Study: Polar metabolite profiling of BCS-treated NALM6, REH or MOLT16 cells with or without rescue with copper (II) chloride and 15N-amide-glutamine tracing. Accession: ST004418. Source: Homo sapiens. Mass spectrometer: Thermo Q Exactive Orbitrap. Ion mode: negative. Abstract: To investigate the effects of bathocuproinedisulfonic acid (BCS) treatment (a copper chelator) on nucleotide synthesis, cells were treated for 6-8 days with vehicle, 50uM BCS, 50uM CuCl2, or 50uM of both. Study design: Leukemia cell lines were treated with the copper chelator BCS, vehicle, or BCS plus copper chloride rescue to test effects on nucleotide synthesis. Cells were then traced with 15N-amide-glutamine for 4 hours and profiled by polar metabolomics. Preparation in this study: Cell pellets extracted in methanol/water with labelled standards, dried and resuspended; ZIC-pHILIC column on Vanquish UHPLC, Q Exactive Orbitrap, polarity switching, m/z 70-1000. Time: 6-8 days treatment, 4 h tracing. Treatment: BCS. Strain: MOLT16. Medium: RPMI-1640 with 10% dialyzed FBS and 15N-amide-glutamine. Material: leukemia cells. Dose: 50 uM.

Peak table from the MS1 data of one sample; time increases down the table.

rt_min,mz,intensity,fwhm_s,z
9.55,197.008,6.2e5,13,-
9.55,73.030,3.2e5,7,-
9.57,344.061,2.9e5,12,-
9.57,362.085,1.8e5,7,-
9.57,175.037,2.1e6,6,-
9.57,396.961,2.0e6,5,-
9.57,175.002,8.0e5,4,-
9.57,135.058,6.7e5,15,-
9.57,247.047,6.6e5,3,-
9.57,534.124,5.4e5,3,1
9.57,319.079,5.0e5,3,1
9.57,337.090,4.6e5,4,-
9.57,272.090,4.6e5,10,-
9.57,332.076,3.2e5,3,-
9.57,327.034,3.0e5,4,-
9.57,461.075,2.7e5,4,-
9.57,293.052,2.6e5,5,-
9.57,468.100,2.6e5,3,-
9.57,308.982,2.3e5,3,-
9.57,262.057,2.3e5,3,-
9.57,265.057,2.2e5,4,-
9.57,496.096,2.0e5,4,-
9.57,249.062,1.9e5,5,-
9.57,153.069,1.7e5,12,-
9.57,139.005,1.5e5,12,-
9.57,291.073,1.5e5,4,-
9.60,119.037,8.6e5,16,-
9.60,321.047,7.3e5,15,-
9.60,155.000,7.2e5,15,-
9.60,244.060,4.4e5,3,-
9.60,148.052,3.1e5,10,-
9.60,113.037,1.9e5,9,-
9.65,374.042,2.0e6,3,-
9.65,391.033,2.0e6,3,1
9.65,305.052,1.6e6,6,-
9.65,406.009,1.3e6,3,1
9.65,309.019,1.2e6,3,1
9.65,170.011,8.2e5,7,-
9.65,201.022,7.9e5,7,-
9.65,278.999,7.9e5,3,-
9.65,392.053,5.9e5,4,-
9.65,317.033,4.8e5,3,-
9.65,253.003,3.9e5,6,-
9.65,363.038,3.8e5,6,-
9.65,381.981,3.6e5,3,1
9.65,394.052,3.5e5,3,-
9.65,489.070,3.4e5,3,-
9.65,185.988,3.2e5,13,-
9.65,361.023,3.0e5,4,-
9.65,349.059,2.7e5,3,-
9.65,365.054,2.4e5,3,-
9.65,505.066,2.2e5,4,-
9.65,238.979,2.1e5,3,-
9.65,245.972,2.0e5,4,-
9.65,409.009,2.0e5,4,-
9.65,231.052,2.0e5,4,-
9.65,333.028,1.8e5,3,-
9.65,335.043,1.8e5,6,-
9.65,200.026,1.7e5,6,-
9.65,431.095,1.6e5,3,-
9.67,229.977,8.7e5,4,1
9.67,349.042,3.5e5,4,-
9.67,401.058,2.3e5,5,-
9.67,390.082,2.2e5,7,-
9.67,387.068,1.8e5,9,-
9.67,152.061,7.8e5,12,-
9.67,244.060,7.4e5,3,-
9.67,339.057,5.1e5,3,-
9.67,265.021,5.0e5,4,-
9.67,383.047,4.5e5,3,1
9.67,218.032,4.0e5,6,-
9.67,337.042,3.0e5,3,-
9.67,122.026,2.0e5,7,-
9.67,147.045,2.0e5,10,-
9.67,164.058,2.0e5,7,-
9.70,306.986,2.3e6,4,-
9.70,214.050,1.7e6,9,-
9.70,182.060,8.1e5,16,-
9.70,172.960,4.6e5,6,-
9.70,168.029,3.7e5,10,-
9.70,232.926,2.2e5,4,-
9.70,153.032,2.2e5,10,-
9.70,152.037,2.1e5,10,-
9.70,168.014,2.1e5,12,-
9.70,134.051,2.0e5,6,-
9.70,353.054,1.7e5,3,-
9.70,550.120,1.7e5,8,-
9.72,151.053,1.8e5,7,-
9.75,132.032,1.1e6,6,-
9.77,265.021,3.8e5,4,-
9.80,174.042,1.8e6,7,1
9.80,427.054,1.1e6,4,1
9.80,309.019,1.0e6,4,-
9.80,358.047,9.6e5,4,-
9.80,366.068,7.1e5,4,1
9.80,321.047,6.2e5,4,-
9.80,392.053,5.7e5,4,-
9.80,272.090,5.6e5,4,-
9.80,247.047,4.2e5,4,-
9.80,408.060,4.2e5,4,-
